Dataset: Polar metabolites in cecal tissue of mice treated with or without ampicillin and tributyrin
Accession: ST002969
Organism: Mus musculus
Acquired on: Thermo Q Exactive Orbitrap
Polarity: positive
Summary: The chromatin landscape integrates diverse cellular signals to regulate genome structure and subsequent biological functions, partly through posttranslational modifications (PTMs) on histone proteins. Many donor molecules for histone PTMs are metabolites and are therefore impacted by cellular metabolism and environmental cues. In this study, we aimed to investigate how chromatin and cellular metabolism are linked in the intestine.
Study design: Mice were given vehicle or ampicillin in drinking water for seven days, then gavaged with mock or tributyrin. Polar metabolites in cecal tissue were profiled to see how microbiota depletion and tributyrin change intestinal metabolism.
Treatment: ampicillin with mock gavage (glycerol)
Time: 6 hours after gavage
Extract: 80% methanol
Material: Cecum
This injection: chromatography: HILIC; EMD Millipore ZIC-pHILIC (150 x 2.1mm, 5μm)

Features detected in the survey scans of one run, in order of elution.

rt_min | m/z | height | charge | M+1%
12.11 | 145.100 | 2.1e5 | - | -
12.11 | 125.071 | 2.0e5 | - | -
12.11 | 202.107 | 1.7e5 | - | -
12.11 | 119.083 | 1.3e5 | - | -
12.11 | 147.044 | 1.2e5 | - | -
12.11 | 230.114 | 1.2e5 | - | -
12.11 | 119.049 | 1.2e5 | - | -
12.11 | 165.076 | 1.1e5 | - | -
12.11 | 236.073 | 7.9e4 | - | -
12.11 | 223.108 | 7.6e4 | - | -
12.11 | 395.133 | 7.5e4 | - | -
12.11 | 255.134 | 7.4e4 | - | -
12.11 | 69.033 | 6.8e4 | - | -
12.12 | 463.133 | 3.6e5 | 1 | 19
12.12 | 447.159 | 3.1e5 | 1 | 18
12.12 | 603.112 | 8.7e4 | 1 | 30
12.14 | 258.109 | 5.9e5 | 1 | 13
12.14 | 221.042 | 5.8e5 | - | -
12.14 | 274.187 | 3.9e5 | - | -
12.14 | 131.082 | 3.8e5 | - | -
12.14 | 174.085 | 3.2e5 | - | -
12.14 | 191.105 | 3.1e5 | - | -
12.14 | 297.145 | 2.5e5 | - | -
12.14 | 272.134 | 2.3e5 | - | -
12.14 | 255.107 | 2.1e5 | - | -
12.14 | 64.016 | 1.9e5 | - | -
12.14 | 172.119 | 1.7e5 | - | -
12.14 | 151.054 | 1.6e5 | - | -
12.14 | 251.124 | 1.3e5 | - | -
12.14 | 129.055 | 1.3e5 | - | -
12.14 | 254.114 | 1.2e5 | - | -
12.14 | 265.131 | 1.0e5 | - | -
12.14 | 281.107 | 8.7e4 | - | -
12.14 | 195.123 | 8.2e4 | - | -
12.14 | 209.069 | 8.1e4 | - | -
12.14 | 83.085 | 7.0e4 | - | -
12.14 | 93.055 | 6.7e4 | - | -
12.15 | 565.156 | 2.9e5 | 1 | 31
12.15 | 587.138 | 1.7e5 | 1 | 21
12.17 | 244.095 | 6.8e5 | 1 | 12
12.17 | 124.039 | 6.1e5 | - | -
12.17 | 130.159 | 3.3e5 | - | -
12.17 | 130.086 | 2.7e5 | - | -
12.17 | 70.065 | 2.5e5 | - | -
12.17 | 117.102 | 2.2e5 | - | -
12.17 | 324.138 | 1.7e5 | - | -
12.17 | 118.069 | 1.5e5 | - | -
12.17 | 278.613 | 1.3e5 | - | -
12.17 | 406.083 | 1.1e5 | - | -
12.17 | 193.098 | 1.0e5 | - | -
12.17 | 226.045 | 1.0e5 | - | -
12.17 | 266.076 | 9.5e4 | - | -
12.17 | 417.115 | 7.2e4 | - | -
12.17 | 282.050 | 6.9e4 | - | -
12.17 | 296.065 | 6.4e4 | - | -
12.18 | 556.219 | 1.5e5 | 1 | 26
12.18 | 488.178 | 1.4e5 | 1 | 16
12.21 | 138.068 | 5.3e5 | 1 | 6
12.21 | 112.087 | 4.5e5 | - | -
12.21 | 213.123 | 2.9e5 | - | -
12.21 | 390.109 | 2.5e5 | - | -
12.21 | 132.113 | 2.3e5 | - | -
12.21 | 102.103 | 1.4e5 | - | -
12.21 | 303.166 | 1.4e5 | - | -
12.21 | 228.182 | 1.0e5 | - | -
12.21 | 93.057 | 9.5e4 | - | -
12.21 | 266.160 | 7.1e4 | - | -
12.21 | 173.129 | 6.5e4 | - | -
12.21 | 94.065 | 6.4e4 | - | -
12.24 | 202.228 | 4.4e5 | 1 | 11
12.24 | 257.153 | 1.4e5 | - | -
12.24 | 116.107 | 1.3e5 | - | -
12.24 | 251.061 | 1.1e5 | - | -
12.24 | 339.264 | 7.2e4 | - | -
12.27 | 284.197 | 3.9e5 | 1 | 16
12.27 | 170.081 | 1.2e5 | - | -
12.27 | 122.063 | 9.9e4 | - | -
12.30 | 301.169 | 1.0e5 | - | -
12.30 | 261.145 | 8.9e4 | - | -
12.30 | 162.081 | 6.4e4 | - | -
12.34 | 120.102 | 7.9e5 | - | -
12.34 | 258.097 | 4.2e5 | 1 | 14
12.34 | 431.202 | 2.9e5 | 1 | 18
12.34 | 168.066 | 2.7e5 | - | -
12.34 | 197.103 | 1.8e5 | - | -
12.37 | 176.128 | 4.2e5 | - | -
12.37 | 278.124 | 4.2e5 | - | -
12.37 | 58.065 | 3.2e5 | - | -
12.37 | 150.058 | 1.5e5 | - | -
12.37 | 184.072 | 1.3e5 | - | -
12.37 | 301.151 | 7.6e4 | - | -
12.37 | 272.113 | 7.3e4 | - | -
12.37 | 601.272 | 8.1e4 | 1 | 28
12.40 | 132.066 | 3.6e5 | - | -
12.40 | 157.061 | 2.8e5 | - | -
12.40 | 161.092 | 1.8e5 | - | -
12.40 | 239.150 | 8.5e4 | - | -
12.40 | 148.076 | 7.9e4 | - | -
12.40 | 353.197 | 7.7e4 | - | -
12.40 | 218.129 | 6.6e4 | - | -
12.43 | 164.092 | 6.4e5 | - | -
12.43 | 178.099 | 1.5e5 | - | -
12.43 | 161.073 | 1.0e5 | - | -
12.43 | 215.139 | 8.5e4 | - | -
12.43 | 235.092 | 7.2e4 | - | -
12.44 | 456.208 | 9.2e4 | 1 | 19
12.47 | 204.098 | 3.1e5 | 1 | 7
12.47 | 289.139 | 1.9e5 | 1 | 18
12.47 | 214.083 | 1.1e5 | - | -
12.47 | 246.108 | 1.1e5 | - | -
12.47 | 174.112 | 9.9e4 | - | -
12.47 | 133.105 | 7.6e4 | - | -
12.47 | 207.627 | 6.5e4 | - | -
12.50 | 182.092 | 8.5e5 | 1 | 7
12.50 | 388.190 | 8.1e5 | 1 | 19
12.50 | 88.112 | 4.9e5 | - | -
12.50 | 154.050 | 3.7e5 | - | -
12.50 | 197.090 | 2.6e5 | - | -
12.50 | 260.124 | 2.4e5 | - | -
12.50 | 112.076 | 2.3e5 | - | -
12.50 | 351.203 | 1.1e5 | - | -
12.50 | 362.145 | 8.9e4 | - | -
12.50 | 129.102 | 8.1e4 | - | -
12.50 | 197.053 | 6.5e4 | - | -
12.50 | 87.055 | 6.5e4 | - | -
12.50 | 560.246 | 1.3e5 | 1 | 28
12.53 | 216.098 | 7.2e5 | 1 | 11
12.53 | 175.071 | 7.0e5 | 1 | 7
12.53 | 213.064 | 3.4e5 | - | -
12.53 | 158.045 | 3.0e5 | - | -
12.53 | 276.196 | 2.8e5 | - | -
12.56 | 194.102 | 7.3e5 | - | -
12.56 | 172.072 | 3.2e5 | - | -
12.56 | 208.118 | 1.1e5 | - | -
12.56 | 176.092 | 1.1e5 | - | -
12.56 | 155.107 | 8.9e4 | - | -
12.59 | 172.133 | 3.6e5 | - | -
12.59 | 163.133 | 2.4e5 | - | -
12.59 | 129.066 | 2.4e5 | - | -
12.59 | 202.107 | 1.7e5 | - | -
12.59 | 422.106 | 1.5e5 | - | -
12.59 | 406.132 | 1.3e5 | - | -
12.59 | 361.208 | 1.3e5 | - | -
12.59 | 219.098 | 1.1e5 | - | -
12.59 | 244.191 | 1.1e5 | - | -
12.59 | 228.087 | 9.2e4 | - | -
12.59 | 158.154 | 8.6e4 | - | -
12.59 | 281.113 | 8.1e4 | - | -
12.59 | 224.078 | 8.1e4 | - | -
12.59 | 174.076 | 7.7e4 | - | -
12.59 | 253.122 | 7.6e4 | - | -
12.63 | 252.144 | 2.8e5 | 1 | 13
12.63 | 81.045 | 1.5e5 | - | -
12.63 | 177.087 | 1.1e5 | - | -
12.63 | 298.097 | 1.0e5 | - | -
12.63 | 78.956 | 8.9e4 | - | -
12.63 | 89.079 | 8.9e4 | - | -
12.63 | 315.158 | 8.3e4 | - | -
12.63 | 240.142 | 8.0e4 | - | -
12.63 | 84.056 | 7.7e4 | - | -
12.63 | 246.134 | 7.4e4 | - | -
12.63 | 128.953 | 7.4e4 | - | -
12.63 | 242.102 | 7.0e4 | - | -
12.66 | 105.074 | 6.1e5 | - | -
12.66 | 236.149 | 2.6e5 | - | -
12.66 | 155.010 | 2.0e5 | - | -
12.66 | 162.076 | 1.9e5 | - | -
12.66 | 241.155 | 1.2e5 | - | -
12.66 | 274.092 | 9.2e4 | - | -
12.66 | 92.071 | 8.1e4 | - | -
12.69 | 218.114 | 1.4e5 | - | -
12.69 | 381.079 | 1.3e5 | - | -
12.69 | 345.188 | 1.2e5 | - | -
12.69 | 365.106 | 1.2e5 | - | -
12.69 | 244.093 | 1.1e5 | - | -
12.69 | 226.180 | 7.1e4 | - | -
12.69 | 87.063 | 6.9e4 | - | -
12.69 | 378.133 | 6.6e4 | - | -
12.70 | 441.156 | 1.0e5 | 1 | 19
12.73 | 234.077 | 8.8e5 | 1 | 8
12.73 | 263.074 | 6.0e5 | 1 | 9
12.73 | 279.048 | 2.7e5 | - | -
12.73 | 321.058 | 1.9e5 | - | -
12.73 | 114.055 | 1.8e5 | - | -
12.73 | 233.107 | 1.2e5 | - | -
12.73 | 260.161 | 9.1e4 | - | -
12.73 | 401.215 | 8.5e4 | - | -
12.73 | 223.081 | 8.4e4 | - | -
12.73 | 144.928 | 7.9e4 | - | -
12.73 | 337.161 | 7.3e4 | - | -
12.73 | 100.050 | 6.5e4 | - | -
12.73 | 538.175 | 4.7e5 | 1 | 21
12.73 | 554.149 | 2.4e5 | 1 | 23
12.76 | 239.139 | 5.7e5 | - | -
12.76 | 61.040 | 3.2e5 | - | -
12.76 | 206.102 | 3.1e5 | - | -
12.76 | 120.065 | 2.0e5 | - | -
12.76 | 203.139 | 1.5e5 | - | -
12.76 | 100.039 | 1.3e5 | - | -
12.76 | 195.077 | 9.6e4 | - | -
